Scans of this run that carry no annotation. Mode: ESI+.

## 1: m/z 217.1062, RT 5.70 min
(184.0029, 70) / (172.1302, 34) / (165.0734, 33) / (162.0861, 35) / (160.8266, 48) / (146.1012, 46) / (145.0782, 69) / (133.0824, 83) / (132.0783, 100) / (130.0658, 51) / (122.0825, 38) / (118.9225, 72) / (117.0639, 37) / (109.0951, 39) / (108.9159, 50) / (107.0506, 77) / (101.9833, 39) / (100.9335, 85)

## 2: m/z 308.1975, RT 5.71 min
(233.8819, 26) / (214.8585, 21) / (212.1492, 37) / (210.8678, 26) / (196.1361, 100) / (147.0533, 38) / (136.9324, 23) / (135.0838, 24) / (124.1130, 21) / (123.9695, 45) / (123.0518, 24) / (121.1245, 23) / (121.0916, 34) / (120.0797, 43) / (115.0060, 25) / (111.0555, 43) / (108.0786, 33) / (101.9709, 23)

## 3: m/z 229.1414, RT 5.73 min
(146.9679, 26) / (138.9527, 23) / (134.8930, 50) / (134.0943, 21) / (132.0736, 33) / (123.0613, 33) / (121.1004, 21) / (120.9922, 24) / (120.9581, 28) / (120.0785, 20) / (119.0880, 32) / (117.0671, 52) / (114.9419, 29) / (114.0314, 47) / (109.0904, 27) / (109.0623, 43) / (103.0090, 23) / (100.9303, 100)

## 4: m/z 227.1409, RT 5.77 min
(162.8805, 23) / (145.0379, 19) / (134.9052, 25) / (134.8892, 29) / (133.0933, 25) / (133.0725, 32) / (130.0242, 61) / (119.1025, 31) / (119.0804, 53) / (118.9153, 20) / (114.0334, 29) / (111.0437, 22) / (109.0568, 33) / (109.0349, 27) / (107.0842, 41) / (106.0734, 33) / (105.0832, 36) / (100.9400, 100)

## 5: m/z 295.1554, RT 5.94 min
(219.0369, 43) / (202.9377, 36) / (202.9063, 100) / (185.1278, 48) / (174.8788, 38) / (150.0570, 40) / (147.0478, 44) / (132.9848, 53) / (132.0548, 45) / (131.9488, 60) / (128.9448, 41) / (126.9834, 36) / (124.9642, 41) / (123.0626, 45) / (119.0029, 61) / (111.0466, 42) / (110.9949, 50) / (107.0495, 59)

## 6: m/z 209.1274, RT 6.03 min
(182.0924, 62) / (167.0742, 92) / (154.0580, 100) / (153.0497, 46) / (145.8550, 37) / (135.0532, 45) / (118.0836, 71) / (116.9893, 36) / (110.0841, 29) / (109.0745, 87) / (107.0474, 50) / (106.9211, 32) / (106.0743, 62) / (105.0742, 31) / (105.0304, 43) / (104.9798, 34) / (104.9512, 36) / (102.9958, 88)

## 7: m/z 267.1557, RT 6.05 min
(166.9598, 43) / (161.0989, 58) / (155.0712, 45) / (152.9637, 48) / (150.1058, 60) / (147.0794, 43) / (134.8810, 75) / (131.9293, 55) / (123.1156, 63) / (120.0932, 61) / (117.9297, 58) / (115.0725, 50) / (114.9660, 81) / (111.0844, 70) / (109.1020, 59) / (106.9486, 58) / (104.9581, 57) / (103.9434, 100)

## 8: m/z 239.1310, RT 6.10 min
(198.1170, 43) / (183.0522, 24) / (180.8654, 17) / (155.9651, 31) / (155.1131, 92) / (140.0847, 25) / (140.0489, 37) / (139.0561, 23) / (136.0411, 27) / (134.9337, 30) / (129.0609, 19) / (120.9510, 46) / (117.0684, 19) / (115.0485, 30) / (114.9859, 39) / (110.0970, 100) / (104.9500, 17) / (103.0513, 31)

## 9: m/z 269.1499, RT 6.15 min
(193.0711, 31) / (184.9222, 22) / (165.0967, 24) / (154.9011, 33) / (145.0995, 33) / (138.9607, 52) / (133.1026, 21) / (129.0081, 18) / (128.0605, 22) / (122.9216, 21) / (121.0893, 32) / (116.9942, 85) / (111.0484, 100) / (109.0996, 26) / (109.0667, 52) / (105.0688, 51) / (101.9483, 22) / (100.9313, 45)

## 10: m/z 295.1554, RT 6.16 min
(268.0879, 30) / (176.8879, 45) / (166.8189, 26) / (146.0976, 31) / (140.9590, 29) / (136.9289, 41) / (130.0730, 55) / (129.0105, 34) / (122.9742, 27) / (122.0765, 32) / (121.0947, 100) / (120.9660, 26) / (118.9177, 53) / (114.9580, 22) / (109.0643, 83) / (108.9488, 49) / (107.0888, 23) / (105.0690, 41)

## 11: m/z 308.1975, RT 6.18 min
(262.8660, 9) / (203.9433, 9) / (202.8607, 24) / (196.1841, 18) / (196.1332, 100) / (187.8740, 12) / (162.0893, 9) / (152.9095, 9) / (150.8363, 11) / (146.0106, 12) / (136.0831, 8) / (133.0541, 8) / (122.9819, 9) / (121.1096, 7) / (116.9754, 9) / (110.0645, 11) / (105.0653, 8) / (101.9415, 19)

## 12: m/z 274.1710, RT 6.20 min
(174.9514, 84) / (172.9548, 76) / (161.0915, 30) / (146.9570, 31) / (144.9653, 36) / (135.0770, 48) / (133.1016, 32) / (123.1140, 29) / (123.0829, 58) / (114.9626, 35) / (113.9630, 100) / (113.0937, 42) / (111.0783, 43) / (111.0413, 49) / (110.9500, 34) / (109.0634, 33) / (105.0684, 72) / (103.9613, 46)

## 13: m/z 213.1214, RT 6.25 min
(158.0476, 46) / (157.0697, 62) / (133.9282, 57) / (133.0473, 37) / (132.9013, 38) / (123.0780, 59) / (121.0631, 66) / (120.9498, 40) / (116.9931, 29) / (116.8806, 100) / (115.0550, 39) / (112.9166, 44) / (109.0737, 56) / (108.9843, 33) / (106.0500, 32) / (104.9587, 55) / (103.0560, 42) / (100.9340, 49)

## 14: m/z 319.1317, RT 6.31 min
(256.0879, 35) / (240.0791, 56) / (226.0739, 100) / (213.1016, 82) / (212.1019, 76) / (209.0988, 47) / (200.1263, 40) / (198.0795, 53) / (194.9248, 54) / (186.0865, 45) / (184.0800, 52) / (182.1011, 34) / (170.0838, 81) / (168.0710, 35) / (162.8281, 47) / (147.0780, 40) / (136.0733, 58) / (117.0153, 38)

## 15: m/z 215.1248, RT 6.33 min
(182.9124, 45) / (170.0719, 43) / (148.0318, 35) / (145.0270, 40) / (135.9257, 67) / (133.9579, 46) / (133.9236, 58) / (130.0627, 32) / (119.0899, 75) / (118.9266, 42) / (117.0719, 28) / (112.9653, 83) / (109.9695, 55) / (107.0848, 63) / (106.9435, 38) / (105.0872, 40) / (105.0653, 68) / (100.0194, 100)

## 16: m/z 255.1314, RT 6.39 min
(208.1138, 46) / (172.0483, 39) / (144.9624, 57) / (136.9760, 49) / (132.9050, 63) / (131.0838, 51) / (123.0781, 100) / (122.0684, 94) / (121.9507, 55) / (120.9547, 41) / (119.0877, 41) / (116.9947, 45) / (112.9514, 58) / (111.0762, 49) / (109.0638, 57) / (107.0799, 45) / (105.0731, 73) / (103.0510, 40)

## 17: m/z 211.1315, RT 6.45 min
(185.0676, 28) / (169.0660, 15) / (157.0553, 45) / (145.0871, 15) / (139.9696, 27) / (139.0077, 41) / (134.8986, 19) / (128.0977, 35) / (123.0747, 22) / (120.9535, 26) / (118.9213, 27) / (115.0779, 29) / (110.0643, 41) / (109.0654, 41) / (108.0712, 31) / (106.0916, 20) / (105.0704, 100) / (103.0637, 25)

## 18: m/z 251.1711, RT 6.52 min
(207.0408, 45) / (182.9154, 33) / (164.1044, 36) / (145.0078, 30) / (134.8892, 41) / (129.0651, 54) / (128.9965, 32) / (123.0826, 51) / (122.9460, 31) / (121.0619, 38) / (119.0538, 33) / (117.0777, 30) / (116.9973, 100) / (116.0716, 35) / (115.0494, 56) / (107.0790, 33) / (105.0688, 89) / (100.9253, 32)

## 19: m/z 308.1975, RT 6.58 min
(208.9623, 20) / (200.9081, 20) / (197.9571, 15) / (196.8711, 14) / (196.1359, 100) / (190.0930, 18) / (181.0217, 24) / (174.9676, 15) / (163.9733, 19) / (144.9044, 22) / (136.9337, 16) / (136.0730, 15) / (128.9633, 16) / (128.1059, 20) / (123.0740, 38) / (119.0773, 20) / (118.9372, 22) / (118.9143, 19)

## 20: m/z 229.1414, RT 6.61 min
(186.1032, 19) / (179.0335, 23) / (160.0783, 22) / (146.0947, 30) / (145.0956, 29) / (137.0960, 100) / (134.8837, 24) / (125.0550, 20) / (120.0937, 28) / (119.9726, 34) / (118.9714, 27) / (113.0513, 19) / (109.0606, 57) / (108.9776, 24) / (107.0824, 59) / (106.0287, 19) / (105.0688, 41) / (100.9324, 56)

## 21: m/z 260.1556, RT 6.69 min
(188.1312, 28) / (157.8856, 30) / (145.0988, 32) / (138.9849, 34) / (133.1020, 44) / (121.1021, 51) / (121.0565, 27) / (119.0877, 42) / (118.9250, 33) / (117.0653, 35) / (115.0519, 56) / (111.8858, 32) / (111.0762, 43) / (109.0604, 41) / (107.9125, 28) / (107.0884, 37) / (106.0720, 33) / (105.0671, 100)

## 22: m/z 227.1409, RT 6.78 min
(140.0410, 25) / (137.0931, 32) / (135.0052, 30) / (134.0777, 22) / (132.0496, 21) / (131.8876, 17) / (126.9208, 21) / (120.9786, 28) / (120.9461, 21) / (119.0827, 28) / (112.0478, 27) / (111.0750, 21) / (109.1030, 34) / (109.0662, 16) / (107.0824, 35) / (105.0678, 100) / (104.9651, 16) / (100.9507, 45)

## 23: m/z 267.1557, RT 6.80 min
(196.0253, 42) / (175.0778, 41) / (161.9959, 98) / (160.9098, 76) / (152.9014, 48) / (148.0418, 41) / (141.0424, 84) / (135.0788, 41) / (128.9521, 69) / (119.0842, 77) / (116.0443, 41) / (110.9511, 73) / (110.0706, 40) / (107.0835, 100) / (107.0450, 39) / (106.9835, 42) / (104.9408, 49) / (100.9379, 39)

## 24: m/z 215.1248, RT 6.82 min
(169.0737, 27) / (148.9621, 37) / (148.0677, 22) / (145.0348, 24) / (141.1467, 26) / (139.0708, 35) / (134.0996, 30) / (132.0712, 57) / (128.0538, 26) / (123.0779, 24) / (121.0692, 20) / (120.9683, 62) / (110.9514, 38) / (109.1015, 100) / (105.0646, 72) / (105.0296, 31) / (104.8963, 20) / (100.9586, 35)

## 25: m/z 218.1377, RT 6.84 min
(191.0595, 38) / (173.1116, 40) / (160.1093, 38) / (147.1031, 45) / (146.0931, 45) / (145.0889, 48) / (144.0838, 81) / (140.0425, 45) / (137.8757, 41) / (127.9001, 37) / (122.9418, 49) / (120.9605, 46) / (117.0646, 44) / (116.0590, 93) / (114.0294, 62) / (107.0769, 100) / (102.9960, 58) / (102.9419, 67)

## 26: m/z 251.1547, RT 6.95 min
(149.0695, 31) / (146.0977, 86) / (137.9803, 36) / (134.8907, 100) / (134.0947, 42) / (133.0962, 35) / (131.0667, 32) / (128.0519, 60) / (127.0563, 62) / (121.0996, 81) / (121.0691, 48) / (119.0807, 42) / (118.9198, 65) / (118.0582, 44) / (117.9601, 42) / (116.9933, 42) / (105.0916, 32) / (105.0687, 83)

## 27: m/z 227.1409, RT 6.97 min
(186.1156, 23) / (168.0590, 22) / (160.1139, 29) / (144.9558, 42) / (133.1546, 29) / (130.0702, 22) / (128.0114, 34) / (120.9478, 31) / (118.9225, 30) / (117.0628, 29) / (114.9485, 33) / (114.0882, 33) / (112.0464, 55) / (109.0583, 23) / (107.0828, 100) / (105.0745, 73) / (100.9568, 86) / (100.9285, 51)

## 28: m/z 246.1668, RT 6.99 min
(178.0536, 47) / (148.9280, 31) / (148.1207, 31) / (145.0689, 37) / (140.9559, 64) / (135.0594, 56) / (134.1208, 31) / (134.0915, 65) / (128.9416, 36) / (128.0607, 39) / (123.1155, 77) / (119.0847, 100) / (111.8672, 32) / (107.0839, 82) / (105.0720, 47) / (104.0515, 37) / (101.9472, 31) / (100.9194, 42)

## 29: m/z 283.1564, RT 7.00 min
(196.1046, 48) / (193.0387, 32) / (182.1443, 38) / (179.0804, 48) / (174.9801, 35) / (167.0979, 43) / (140.9562, 59) / (140.9260, 44) / (138.9595, 47) / (132.0875, 42) / (128.9050, 40) / (127.0705, 94) / (126.0584, 35) / (119.0183, 30) / (118.0640, 46) / (116.9899, 69) / (109.0644, 86) / (105.0656, 100)

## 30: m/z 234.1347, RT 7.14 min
(190.1194, 31) / (175.9128, 68) / (172.1211, 33) / (162.1262, 38) / (152.9262, 28) / (147.0737, 28) / (134.9375, 26) / (134.8934, 100) / (134.0959, 56) / (133.0871, 37) / (131.0451, 51) / (123.0436, 36) / (116.9955, 33) / (116.0613, 50) / (104.9527, 34) / (103.0622, 36) / (100.9440, 25) / (100.9252, 46)

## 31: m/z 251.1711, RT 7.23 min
(195.0672, 29) / (156.0888, 35) / (152.9037, 31) / (146.0581, 35) / (143.9650, 36) / (142.0724, 67) / (135.0757, 50) / (134.8829, 30) / (133.0677, 41) / (130.0630, 46) / (129.0673, 29) / (122.0878, 55) / (119.0851, 56) / (116.9900, 68) / (115.0591, 36) / (111.0399, 60) / (106.0667, 54) / (105.0678, 100)

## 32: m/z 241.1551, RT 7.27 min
(161.8897, 37) / (160.0816, 33) / (155.1146, 52) / (145.1007, 32) / (126.1319, 35) / (123.0791, 100) / (122.9690, 42) / (120.9604, 28) / (117.0682, 28) / (113.9622, 42) / (111.0938, 34) / (110.9532, 28) / (109.0982, 30) / (109.0670, 42) / (108.0794, 40) / (107.0873, 28) / (101.9471, 33) / (100.9292, 37)

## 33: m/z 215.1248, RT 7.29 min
(178.0776, 21) / (172.0773, 25) / (162.9469, 29) / (139.8622, 23) / (124.8539, 22) / (122.9616, 18) / (122.9374, 26) / (120.9894, 18) / (120.9559, 89) / (115.0284, 26) / (113.9809, 17) / (110.9605, 22) / (109.9694, 18) / (109.1294, 31) / (109.0986, 100) / (108.9763, 38) / (107.0854, 61) / (105.0638, 35)

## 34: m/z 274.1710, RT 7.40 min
(198.9182, 38) / (174.9384, 38) / (172.9540, 100) / (157.1022, 34) / (146.9644, 43) / (145.9653, 38) / (142.9499, 37) / (128.0633, 50) / (124.9485, 48) / (123.0489, 51) / (122.9440, 55) / (122.0631, 36) / (117.0674, 40) / (113.9694, 51) / (111.0836, 35) / (110.0671, 42) / (109.0963, 35) / (105.0711, 43)

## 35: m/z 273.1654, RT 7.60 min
(172.9543, 70) / (152.1092, 44) / (138.9917, 42) / (138.9603, 38) / (138.0555, 43) / (131.0829, 67) / (130.9342, 41) / (128.0459, 54) / (125.0919, 36) / (124.9729, 44) / (122.9585, 53) / (121.1006, 78) / (119.0843, 66) / (111.0823, 88) / (111.0439, 73) / (109.0656, 100) / (100.9654, 44) / (100.9285, 36)

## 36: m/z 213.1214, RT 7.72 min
(169.0630, 21) / (143.1060, 19) / (143.0791, 50) / (132.0410, 26) / (131.9258, 34) / (121.0639, 23) / (120.9516, 21) / (117.0671, 14) / (116.0478, 15) / (114.0377, 24) / (112.9056, 18) / (109.0681, 100) / (108.0398, 19) / (107.0819, 69) / (105.0667, 26) / (103.0007, 16) / (101.0200, 32) / (100.9267, 39)

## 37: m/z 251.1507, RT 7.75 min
(234.0573, 41) / (178.0830, 23) / (148.1094, 39) / (146.0222, 34) / (145.1010, 45) / (138.9903, 36) / (133.1037, 26) / (123.0678, 59) / (119.0851, 43) / (118.9157, 49) / (116.9679, 63) / (115.9620, 32) / (114.9955, 32) / (113.9390, 48) / (108.9157, 31) / (105.0709, 100) / (103.0492, 61) / (101.0560, 49)

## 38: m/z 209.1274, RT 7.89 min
(181.0848, 39) / (171.9248, 27) / (137.0647, 48) / (134.8930, 30) / (132.8961, 22) / (128.0658, 22) / (127.0470, 61) / (122.0669, 28) / (120.0851, 29) / (119.9780, 30) / (118.9211, 23) / (116.9926, 34) / (115.9937, 21) / (113.9659, 44) / (107.0690, 50) / (105.0752, 59) / (105.0292, 100) / (103.0083, 29)

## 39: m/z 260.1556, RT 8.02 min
(176.9551, 25) / (146.9670, 25) / (145.0875, 26) / (141.0639, 33) / (140.9524, 33) / (138.0980, 39) / (137.0919, 30) / (135.8624, 21) / (131.0802, 26) / (128.0528, 36) / (123.0791, 79) / (121.0958, 100) / (121.0659, 30) / (118.9197, 22) / (107.0135, 28) / (105.0692, 22) / (103.0474, 33) / (101.9283, 32)

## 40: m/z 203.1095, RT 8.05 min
(196.0962, 40) / (180.0763, 80) / (148.0896, 33) / (145.0823, 32) / (143.0726, 52) / (142.0697, 51) / (134.0995, 42) / (132.0760, 36) / (131.0751, 46) / (130.0586, 38) / (123.0612, 37) / (119.0828, 54) / (117.9008, 33) / (116.9778, 100) / (114.0530, 35) / (110.0687, 38) / (106.0757, 63) / (103.0514, 63)

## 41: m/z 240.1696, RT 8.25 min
(195.1461, 36) / (156.1196, 28) / (155.1198, 100) / (147.1104, 35) / (147.0687, 34) / (141.0677, 29) / (141.0367, 47) / (140.0902, 40) / (128.0699, 31) / (126.1222, 33) / (123.0839, 37) / (116.9944, 48) / (114.9830, 70) / (110.0938, 49) / (105.9559, 52) / (105.0683, 47) / (102.9486, 68) / (100.9287, 29)

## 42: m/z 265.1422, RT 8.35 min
(210.0531, 30) / (195.0551, 39) / (179.0853, 40) / (169.0884, 22) / (145.0953, 45) / (144.9182, 25) / (134.8891, 23) / (133.9214, 40) / (133.1200, 34) / (133.0938, 61) / (122.9866, 23) / (122.1093, 29) / (122.0812, 60) / (118.9667, 27) / (118.9304, 37) / (115.0008, 42) / (111.0336, 32) / (105.0740, 100)

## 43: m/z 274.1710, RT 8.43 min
(172.9530, 73) / (149.0883, 39) / (148.9109, 91) / (144.9539, 50) / (136.9294, 100) / (123.0779, 71) / (122.0910, 50) / (117.0643, 53) / (112.9613, 36) / (110.0982, 37) / (109.0978, 57) / (109.0584, 64) / (107.9083, 55) / (107.0882, 40) / (106.0620, 47) / (105.0631, 36) / (100.9606, 57) / (100.9308, 85)

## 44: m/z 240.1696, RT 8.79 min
(159.0799, 12) / (155.1227, 17) / (138.9601, 12) / (134.9032, 12) / (130.0257, 10) / (128.0617, 19) / (121.1025, 13) / (121.0223, 22) / (119.0115, 18) / (116.9913, 18) / (114.9596, 11) / (113.9724, 21) / (110.0947, 100) / (109.1037, 22) / (108.0424, 12) / (107.0390, 24) / (105.0685, 11) / (102.0340, 15)

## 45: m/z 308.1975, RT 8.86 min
(253.1410, 11) / (207.8879, 12) / (196.1317, 100) / (163.1168, 12) / (141.9993, 16) / (137.0979, 10) / (136.9311, 12) / (133.1041, 8) / (133.0321, 9) / (132.9369, 12) / (132.0061, 9) / (131.0842, 15) / (128.9599, 15) / (123.0732, 22) / (121.0626, 13) / (109.0628, 14) / (105.0706, 9) / (104.0740, 9)

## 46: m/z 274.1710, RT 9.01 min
(174.9588, 60) / (172.9565, 100) / (166.9235, 42) / (159.9862, 61) / (155.0645, 48) / (148.9128, 40) / (146.9571, 42) / (144.9619, 55) / (140.9576, 49) / (123.0737, 54) / (119.0856, 61) / (115.0786, 45) / (114.9540, 45) / (111.0736, 50) / (111.0512, 69) / (109.1006, 53) / (102.9933, 40) / (101.0415, 44)

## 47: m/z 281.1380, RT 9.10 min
(219.0588, 41) / (190.0889, 46) / (189.0895, 92) / (176.0765, 48) / (148.9197, 91) / (145.0198, 69) / (138.9193, 39) / (135.0039, 100) / (129.0715, 41) / (125.0924, 43) / (123.0851, 96) / (119.0150, 56) / (118.9250, 59) / (117.0806, 59) / (112.0319, 66) / (109.0667, 84) / (107.0880, 51) / (105.0777, 56)

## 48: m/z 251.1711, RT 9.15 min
(187.0398, 41) / (176.0240, 41) / (173.1087, 100) / (161.1122, 93) / (155.1086, 45) / (152.9044, 79) / (148.9056, 62) / (142.9828, 63) / (137.0580, 41) / (134.8878, 85) / (124.9702, 43) / (123.0774, 61) / (119.0836, 96) / (117.0681, 57) / (111.0788, 57) / (108.0494, 89) / (105.0699, 95) / (105.0350, 46)

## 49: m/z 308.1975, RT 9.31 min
(200.9151, 21) / (197.1307, 24) / (196.1339, 100) / (192.9824, 11) / (189.8643, 37) / (178.0715, 18) / (149.0902, 12) / (143.0824, 14) / (142.0724, 14) / (136.9621, 12) / (136.9289, 25) / (134.1160, 26) / (124.0764, 15) / (123.0812, 13) / (115.0531, 14) / (110.9704, 11) / (109.0646, 17) / (101.0527, 17)

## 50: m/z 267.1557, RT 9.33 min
(211.9785, 37) / (175.9119, 34) / (169.8900, 38) / (152.9035, 68) / (149.9024, 32) / (140.9503, 83) / (139.1089, 42) / (133.1067, 44) / (123.1130, 41) / (123.0729, 94) / (116.9873, 90) / (115.0771, 53) / (109.1040, 42) / (109.0740, 46) / (107.0841, 82) / (105.0711, 100) / (103.0525, 32) / (100.9302, 90)

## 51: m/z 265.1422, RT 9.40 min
(194.0927, 54) / (194.0527, 47) / (172.0298, 36) / (162.9794, 35) / (148.9066, 94) / (144.9164, 100) / (144.0784, 53) / (136.9216, 45) / (134.0971, 72) / (133.0575, 54) / (124.9499, 36) / (119.0898, 42) / (118.9733, 34) / (116.9979, 39) / (115.0581, 39) / (107.0512, 31) / (106.9891, 75) / (106.0706, 35)

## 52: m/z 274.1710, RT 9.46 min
(202.1232, 28) / (172.9549, 51) / (148.9086, 38) / (147.0572, 40) / (146.9546, 57) / (144.9569, 63) / (135.0410, 29) / (134.8848, 27) / (123.0504, 24) / (121.1009, 39) / (119.0795, 24) / (118.9440, 24) / (116.0593, 24) / (114.9485, 100) / (113.9616, 41) / (111.0403, 29) / (109.1024, 38) / (109.0294, 25)

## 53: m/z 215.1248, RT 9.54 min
(169.0956, 37) / (140.9079, 38) / (140.8806, 53) / (133.9505, 56) / (133.9233, 100) / (122.9781, 35) / (121.0848, 90) / (120.9490, 69) / (119.9744, 63) / (118.8950, 73) / (115.0469, 52) / (114.9468, 87) / (112.9670, 67) / (111.0890, 32) / (109.0981, 52) / (106.0651, 56) / (105.0766, 45) / (101.9501, 37)

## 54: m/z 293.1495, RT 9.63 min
(220.0239, 43) / (202.9121, 44) / (192.9843, 59) / (183.9172, 42) / (178.8776, 43) / (175.1141, 51) / (166.0022, 66) / (160.9975, 65) / (157.0917, 63) / (148.9044, 100) / (146.0261, 57) / (136.9206, 65) / (134.8909, 51) / (123.0480, 72) / (118.9247, 62) / (118.0728, 73) / (113.0697, 45) / (105.0712, 59)

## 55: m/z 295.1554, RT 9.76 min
(163.0723, 66) / (155.0187, 58) / (151.9162, 48) / (150.9011, 65) / (142.0757, 69) / (138.8831, 45) / (127.0647, 54) / (123.9591, 51) / (123.0792, 61) / (123.0390, 59) / (122.0930, 68) / (121.0868, 81) / (114.9818, 50) / (111.0774, 50) / (110.0693, 51) / (109.0578, 58) / (106.0294, 61) / (102.0165, 100)

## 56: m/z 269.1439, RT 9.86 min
(152.9007, 52) / (147.0137, 41) / (142.9331, 45) / (142.0683, 48) / (133.0956, 54) / (123.0776, 42) / (121.0999, 42) / (120.0817, 43) / (117.0680, 37) / (116.9988, 76) / (111.0369, 58) / (110.9862, 74) / (109.0609, 51) / (108.9753, 54) / (108.0829, 44) / (107.0804, 39) / (105.0709, 60) / (100.9316, 100)

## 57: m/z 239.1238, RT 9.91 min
(206.0319, 24) / (180.1235, 20) / (155.1157, 100) / (154.1072, 20) / (152.8901, 20) / (137.9726, 19) / (131.0844, 36) / (128.0544, 23) / (120.0846, 35) / (116.9923, 24) / (113.9608, 29) / (112.9682, 29) / (110.0946, 33) / (108.0751, 29) / (106.0756, 19) / (105.0678, 39) / (100.9794, 23) / (100.9218, 28)

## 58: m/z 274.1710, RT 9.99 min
(174.9555, 53) / (172.9559, 100) / (160.1105, 42) / (154.8950, 37) / (152.9098, 35) / (144.9880, 47) / (144.9581, 75) / (137.9585, 37) / (135.0770, 38) / (130.0281, 52) / (119.0835, 49) / (111.0421, 40) / (109.9930, 70) / (109.0660, 65) / (108.0816, 52) / (101.0599, 40) / (100.9671, 61) / (100.9339, 41)

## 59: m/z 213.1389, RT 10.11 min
(185.0591, 54) / (170.0917, 46) / (158.1022, 39) / (145.0847, 44) / (144.0849, 38) / (134.9036, 53) / (133.9330, 100) / (131.9265, 62) / (129.0784, 44) / (128.0563, 28) / (123.0760, 38) / (120.9636, 67) / (117.0570, 29) / (115.0527, 54) / (109.1063, 75) / (109.0691, 100) / (107.0114, 54) / (105.0730, 88)

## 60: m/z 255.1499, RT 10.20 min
(177.1205, 67) / (177.0155, 40) / (161.9860, 30) / (154.0759, 37) / (151.9228, 37) / (144.9592, 44) / (137.0936, 47) / (133.0950, 35) / (131.0849, 46) / (123.0754, 82) / (122.9716, 39) / (119.0871, 75) / (117.0676, 64) / (111.0798, 76) / (111.0417, 100) / (107.0830, 63) / (106.0783, 37) / (100.9652, 31)

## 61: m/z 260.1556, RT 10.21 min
(191.0068, 61) / (160.1036, 71) / (147.0726, 100) / (146.0979, 44) / (139.0745, 53) / (130.0730, 44) / (123.1092, 73) / (121.1026, 99) / (121.0678, 55) / (115.0742, 70) / (113.8688, 49) / (111.0418, 83) / (110.9738, 63) / (109.0594, 70) / (106.0701, 44) / (105.0666, 83) / (100.9617, 71) / (100.9280, 81)

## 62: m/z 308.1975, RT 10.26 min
(264.0364, 16) / (201.9692, 17) / (200.9155, 11) / (197.1329, 32) / (196.1306, 100) / (173.0630, 10) / (166.0641, 11) / (161.1045, 15) / (153.0993, 12) / (144.0784, 16) / (135.0742, 29) / (133.1266, 11) / (130.9204, 15) / (128.9361, 18) / (118.9270, 11) / (116.9750, 15) / (115.0720, 17) / (114.9391, 13)

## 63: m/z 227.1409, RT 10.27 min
(186.8704, 16) / (152.9249, 24) / (134.8906, 20) / (127.0508, 17) / (123.0762, 56) / (120.0835, 19) / (115.0536, 25) / (114.9409, 44) / (112.0434, 32) / (109.0602, 24) / (108.9158, 18) / (107.0826, 25) / (107.0471, 16) / (105.0674, 37) / (104.9560, 19) / (101.9575, 22) / (100.9537, 75) / (100.9294, 100)

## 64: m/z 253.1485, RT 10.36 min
(147.0805, 29) / (138.0968, 37) / (136.8767, 27) / (134.8950, 37) / (133.0581, 25) / (123.0698, 43) / (121.1037, 35) / (120.9500, 39) / (119.9771, 31) / (119.0876, 34) / (117.0724, 34) / (116.9957, 29) / (111.0426, 46) / (109.0661, 55) / (108.9984, 39) / (107.0869, 52) / (106.9178, 22) / (105.0676, 100)

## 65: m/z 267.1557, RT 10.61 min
(177.1471, 32) / (151.9043, 36) / (148.0802, 33) / (134.8847, 29) / (133.1133, 32) / (132.8993, 75) / (130.0756, 33) / (123.0858, 48) / (123.0484, 53) / (121.0978, 46) / (119.0863, 76) / (119.0061, 42) / (116.9980, 57) / (112.9859, 31) / (111.0789, 52) / (109.0699, 56) / (107.0732, 46) / (105.0690, 100)

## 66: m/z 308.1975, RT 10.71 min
(293.7757, 30) / (197.1320, 29) / (196.1320, 100) / (188.1395, 39) / (184.9278, 26) / (176.1063, 40) / (144.9120, 51) / (123.0746, 86) / (120.0752, 42) / (111.9674, 25) / (109.0992, 26) / (109.0143, 30) / (107.1293, 22) / (107.0854, 55) / (107.0209, 22) / (105.0688, 27) / (104.0478, 24) / (101.0535, 25)

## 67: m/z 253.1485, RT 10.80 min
(184.1025, 58) / (171.9734, 31) / (161.1035, 36) / (159.0797, 32) / (138.9920, 30) / (135.9930, 39) / (133.1036, 30) / (130.8705, 45) / (123.0808, 100) / (121.0684, 30) / (119.0831, 45) / (112.9790, 61) / (111.0398, 51) / (109.0616, 35) / (108.0782, 29) / (105.0641, 30) / (103.0517, 49) / (103.0097, 58)

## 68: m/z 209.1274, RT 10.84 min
(150.0901, 89) / (149.0792, 30) / (149.0310, 28) / (143.0612, 31) / (127.8670, 22) / (123.0851, 32) / (122.0582, 23) / (120.0075, 24) / (116.9957, 26) / (115.0518, 62) / (114.9317, 56) / (106.0565, 21) / (106.0273, 27) / (105.0880, 21) / (105.0648, 45) / (105.0353, 79) / (103.0623, 24) / (102.9953, 100)

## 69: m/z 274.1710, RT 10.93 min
(174.9512, 53) / (172.9591, 67) / (172.0725, 75) / (156.9173, 60) / (152.8980, 41) / (145.9564, 51) / (144.9730, 46) / (144.0742, 39) / (143.9090, 44) / (133.0781, 39) / (124.0794, 54) / (123.1189, 42) / (123.0343, 46) / (114.9492, 64) / (112.9731, 39) / (111.0418, 64) / (105.0692, 100) / (100.0175, 38)

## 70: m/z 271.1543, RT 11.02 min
(191.1012, 38) / (159.0841, 30) / (152.9048, 43) / (145.1037, 36) / (138.9674, 31) / (135.0849, 30) / (134.8922, 31) / (129.0692, 55) / (124.0852, 30) / (121.0985, 100) / (120.9477, 31) / (119.0830, 41) / (111.9137, 39) / (111.0417, 60) / (109.0986, 37) / (109.0611, 46) / (105.0712, 38) / (100.1171, 43)

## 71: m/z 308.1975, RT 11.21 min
(198.1836, 14) / (196.1325, 100) / (168.0889, 13) / (162.8941, 16) / (152.9017, 23) / (151.8713, 19) / (146.0686, 13) / (144.9147, 49) / (136.9172, 13) / (134.0896, 20) / (133.0603, 21) / (130.9230, 16) / (123.0807, 35) / (123.0546, 15) / (119.0847, 16) / (113.0671, 21) / (109.0656, 16) / (101.0606, 14)

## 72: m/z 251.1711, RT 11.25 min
(159.0704, 42) / (152.9045, 48) / (145.0802, 28) / (134.8904, 100) / (134.0684, 42) / (133.1077, 32) / (133.0794, 52) / (130.0196, 45) / (129.0687, 63) / (127.0642, 26) / (123.0755, 78) / (121.0868, 51) / (119.0861, 24) / (118.9228, 63) / (117.0673, 86) / (105.0694, 70) / (104.0644, 26) / (103.0517, 35)

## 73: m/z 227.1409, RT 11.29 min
(145.0915, 19) / (144.9585, 23) / (134.8854, 17) / (125.0620, 23) / (124.0879, 23) / (123.0776, 42) / (120.0863, 20) / (119.0769, 15) / (118.9198, 15) / (115.0527, 31) / (109.0666, 36) / (109.0209, 18) / (108.9804, 20) / (107.0890, 13) / (105.0694, 100) / (104.8976, 17) / (100.9533, 26) / (100.9274, 39)

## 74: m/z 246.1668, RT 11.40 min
(220.0635, 26) / (207.0826, 20) / (170.0905, 25) / (156.9190, 23) / (153.0572, 28) / (147.1138, 42) / (144.9170, 32) / (142.0667, 20) / (131.0805, 30) / (127.0603, 24) / (123.1124, 26) / (123.0759, 30) / (122.0945, 24) / (119.0848, 66) / (117.0525, 22) / (109.0683, 38) / (107.0816, 100) / (100.9306, 36)

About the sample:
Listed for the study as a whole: rat, mouse
Mass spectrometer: 6530 QTOF/MS
Preparation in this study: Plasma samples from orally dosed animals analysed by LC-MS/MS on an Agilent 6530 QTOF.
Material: plasma
Time: 4 h
Study: sildenafil oral dosing in vivo data at rat, mouse
